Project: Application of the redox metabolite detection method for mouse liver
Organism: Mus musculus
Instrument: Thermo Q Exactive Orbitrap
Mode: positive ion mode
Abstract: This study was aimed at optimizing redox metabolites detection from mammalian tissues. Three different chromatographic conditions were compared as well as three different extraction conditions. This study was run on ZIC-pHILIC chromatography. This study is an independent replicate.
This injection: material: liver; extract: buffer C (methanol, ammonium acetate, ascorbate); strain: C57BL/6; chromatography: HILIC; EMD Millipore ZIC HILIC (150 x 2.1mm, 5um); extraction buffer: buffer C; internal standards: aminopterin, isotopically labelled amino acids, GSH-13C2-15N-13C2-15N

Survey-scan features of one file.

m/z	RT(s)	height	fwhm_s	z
212.095	530	2.5e6	131	1
165.088	530	2.4e6	16	-
306.154	530	2.3e6	12	1
204.123	530	2.0e6	6	-
232.154	530	7.0e5	7	-
276.191	530	5.7e5	10	1
116.071	530	5.0e5	6	-
210.089	530	3.7e5	13	-
221.110	530	3.7e5	6	-
102.128	530	3.3e5	113	-
74.096	531	9.1e6	12	-
252.077	531	8.6e5	10	1
280.092	531	7.2e5	15	1
156.084	531	6.4e5	16	-
104.107	531	3.8e5	6	-
344.146	533	1.1e6	12	1
387.070	533	8.7e5	9	1
180.087	533	5.1e5	40	1
199.021	534	5.0e5	10	-
768.121	536	1.6e6	13	1
136.061	536	1.4e6	6	-
523.048	536	6.4e5	28	-
114.066	536	3.3e5	21	-
132.077	537	6.7e7	18	1
90.055	537	1.1e7	9	1
186.106	537	2.5e6	18	-
130.050	537	1.8e6	4	-
133.074	537	6.6e5	18	-
248.095	537	5.6e5	15	-
559.157	537	4.1e5	13	-
350.180	537	4.0e5	12	1
230.095	539	3.3e7	18	1
258.098	539	8.0e5	18	-
184.073	539	5.0e5	24	-
127.032	539	3.8e5	18	-
426.047	540	8.7e5	18	1
258.110	542	1.8e8	16	1
128.018	542	2.7e6	9	-
259.107	542	6.0e5	16	-
125.000	542	4.5e5	16	-
